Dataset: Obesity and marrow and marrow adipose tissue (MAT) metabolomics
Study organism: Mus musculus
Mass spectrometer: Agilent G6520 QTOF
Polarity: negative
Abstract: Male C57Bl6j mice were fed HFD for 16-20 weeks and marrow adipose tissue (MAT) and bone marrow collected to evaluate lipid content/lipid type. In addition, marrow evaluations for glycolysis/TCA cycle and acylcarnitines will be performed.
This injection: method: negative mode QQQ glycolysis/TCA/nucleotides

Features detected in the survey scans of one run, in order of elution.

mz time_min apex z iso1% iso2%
458.220 14.06 4.7e2 - - -
635.360 14.07 6.1e2 - - -
253.218 14.07 5.9e2 - - -
421.223 14.07 4.4e2 - - -
317.095 14.11 5.1e2 - - -
460.242 14.11 3.8e2 - - -
290.910 14.14 8.0e2 - - -
419.215 14.14 5.1e2 - - -
490.274 14.16 5.4e2 - - -
277.147 14.16 4.1e2 - - -
276.052 14.16 3.9e2 - - -
472.250 14.17 8.2e2 - - -
530.311 14.17 7.1e2 - - -
198.955 14.17 6.8e2 - - -
517.288 14.17 5.9e2 - - -
471.254 14.17 3.8e2 - - -
250.981 14.19 8.5e2 - - -
236.921 14.19 4.1e2 - - -
341.037 14.21 5.6e2 - - -
502.268 14.21 4.6e2 - - -
517.276 14.22 7.9e2 - - -
174.839 14.22 5.3e2 - - -
335.905 14.22 4.0e2 - - -
462.271 14.24 6.4e2 - - -
407.284 14.24 5.6e2 - - -
309.104 14.24 5.2e2 - - -
330.988 14.24 4.0e2 - - -
293.892 14.26 8.1e2 - - -
365.891 14.26 7.6e2 - - -
473.264 14.26 5.3e2 - - -
198.955 14.27 7.3e2 - - -
173.957 14.27 6.1e2 - - -
663.343 14.27 5.9e2 - - -
458.228 14.27 4.5e2 - - -
460.236 14.27 4.3e2 - - -
272.885 14.29 7.1e2 - - -
474.252 14.29 5.4e2 - - -
360.145 14.29 4.8e2 - - -
446.248 14.29 4.2e2 - - -
153.870 14.31 6.4e2 - - -
294.889 14.32 7.6e2 - - -
485.270 14.32 3.7e2 - - -
635.352 14.34 6.6e2 - - -
227.201 14.34 4.3e2 - - -
326.020 14.35 7.4e2 - - -
407.279 14.35 5.7e2 - - -
253.020 14.35 5.6e2 - - -
311.907 14.37 7.4e2 - - -
289.093 14.37 5.6e2 - - -
637.349 14.37 4.1e2 - - -
404.995 14.37 3.9e2 - - -
727.353 14.39 3.9e2 - - -
531.298 14.42 6.1e2 - - -
314.908 14.42 5.8e2 - - -
485.260 14.42 4.6e2 - - -
248.049 14.42 4.2e2 - - -
511.292 14.42 3.8e2 - - -
141.017 14.42 3.7e2 - - -
172.841 14.44 5.1e2 - - -
407.285 14.44 4.7e2 - - -
396.864 14.45 6.7e2 - - -
367.885 14.45 4.8e2 - - -
415.178 14.45 4.8e2 - - -
444.243 14.47 8.5e2 - - -
673.336 14.47 4.9e2 - - -
313.906 14.47 3.8e2 - - -
269.248 14.49 4.8e2 - - -
329.093 14.49 4.8e2 - - -
458.224 14.49 4.2e2 - - -
270.898 14.50 8.0e2 - - -
473.273 14.50 5.7e2 - - -
545.296 14.50 4.7e2 - - -
288.068 14.50 4.0e2 - - -
486.253 14.52 7.9e2 - - -
504.284 14.52 7.4e2 - - -
316.063 14.52 6.8e2 - - -
527.278 14.54 4.7e2 - - -
665.338 14.55 4.0e2 - - -
250.979 14.57 5.3e2 - - -
516.289 14.59 4.7e2 - - -
173.960 14.59 4.7e2 - - -
329.096 14.59 4.6e2 - - -
341.032 14.60 6.8e2 - - -
388.128 14.60 6.0e2 - - -
276.052 14.60 3.8e2 - - -
446.239 14.62 5.5e2 - - -
372.868 14.64 5.6e2 - - -
248.045 14.64 5.6e2 - - -
347.087 14.64 5.5e2 - - -
227.200 14.64 4.8e2 - - -
472.245 14.65 6.3e2 - - -
176.046 14.65 6.2e2 - - -
502.259 14.65 6.0e2 - - -
727.362 14.65 4.1e2 - - -
335.904 14.65 3.9e2 - - -
671.337 14.69 5.3e2 - - -
491.271 14.69 5.3e2 - - -
421.223 14.69 5.1e2 - - -
505.284 14.69 4.6e2 - - -
471.260 14.69 4.0e2 - - -
419.219 14.69 3.9e2 - - -
253.216 14.70 6.1e2 - - -
530.313 14.70 5.7e2 - - -
282.253 14.70 4.9e2 - - -
402.997 14.72 6.0e2 - - -
637.340 14.72 5.9e2 - - -
316.066 14.72 5.0e2 - - -
471.943 14.72 4.4e2 - - -
513.293 14.74 9.0e2 - - -
198.958 14.75 7.1e2 - - -
527.279 14.75 5.9e2 - - -
504.285 14.75 5.9e2 - - -
485.267 14.75 4.2e2 - - -
168.989 14.77 6.2e2 - - -
331.097 14.77 4.1e2 - - -
490.281 14.79 7.4e2 - - -
412.823 14.79 6.4e2 - - -
153.868 14.79 4.9e2 - - -
276.048 14.79 4.7e2 - - -
241.217 14.79 4.6e2 - - -
331.104 14.80 6.4e2 - - -
288.067 14.80 5.4e2 - - -
330.921 14.80 4.4e2 - - -
464.269 14.80 4.0e2 - - -
233.061 14.80 4.0e2 - - -
727.357 14.82 4.2e2 - - -
407.279 14.84 7.0e2 - - -
250.981 14.84 5.6e2 - - -
502.265 14.85 7.8e2 - - -
486.254 14.85 7.6e2 - - -
505.274 14.85 6.0e2 - - -
530.310 14.85 5.5e2 - - -
311.904 14.87 8.6e2 - - -
294.893 14.89 6.6e2 - - -
329.090 14.89 5.6e2 - - -
671.340 14.89 4.9e2 - - -
449.292 14.89 4.0e2 - - -
499.277 14.90 5.1e2 - - -
471.261 14.90 3.9e2 - - -
367.883 14.92 5.2e2 - - -
474.247 14.92 5.2e2 - - -
442.871 14.92 4.8e2 - - -
259.922 14.92 4.5e2 - - -
473.272 14.94 5.2e2 - - -
270.903 14.95 6.7e2 - - -
341.034 14.95 5.3e2 - - -
337.897 14.95 4.1e2 - - -
317.091 14.95 3.8e2 - - -
211.931 14.95 3.7e2 - - -
335.907 14.97 5.5e2 - - -
446.240 14.97 4.6e2 - - -
460.227 14.97 4.3e2 - - -
504.292 14.98 7.1e2 - - -
119.034 14.98 5.2e2 - - -
462.273 15.00 7.9e2 - - -
227.200 15.00 3.8e2 - - -
517.281 15.02 8.7e2 - - -
326.022 15.02 8.2e2 - - -
729.353 15.02 4.3e2 - - -
168.990 15.02 4.1e2 - - -
396.863 15.03 7.7e2 - - -
314.907 15.03 5.3e2 - - -
282.252 15.03 4.3e2 - - -
697.352 15.05 5.0e2 - - -
579.330 15.05 3.9e2 - - -
663.340 15.07 6.0e2 - - -
637.348 15.07 4.0e2 - - -
250.978 15.08 9.1e2 - - -
253.018 15.08 5.7e2 - - -
372.867 15.08 4.4e2 - - -
530.318 15.10 6.7e2 - - -
153.870 15.10 4.5e2 - - -
397.870 15.10 4.2e2 - - -
464.267 15.10 3.9e2 - - -
236.922 15.10 3.8e2 - - -
270.899 15.12 7.8e2 - - -
388.135 15.12 5.0e2 - - -
314.904 15.12 4.1e2 - - -
335.902 15.13 5.3e2 - - -
460.237 15.13 5.2e2 - - -
446.234 15.13 5.2e2 - - -
471.945 15.13 4.0e2 - - -
517.277 15.15 8.5e2 - - -
136.891 15.15 6.5e2 - - -
253.220 15.15 4.6e2 - - -
447.260 15.17 4.1e2 - - -
282.254 15.18 4.3e2 - - -
671.336 15.20 5.4e2 - - -
442.866 15.20 5.0e2 - - -
316.065 15.20 4.9e2 - - -
253.020 15.20 4.9e2 - - -
293.889 15.22 5.7e2 - - -
250.982 15.22 5.6e2 - - -
511.284 15.22 5.0e2 - - -
727.365 15.22 4.5e2 - - -
59.014 15.23 7.0e2 - - -
474.247 15.23 3.9e2 - - -
257.930 15.25 6.3e2 - - -
329.095 15.25 6.2e2 - - -
227.202 15.25 5.1e2 - - -
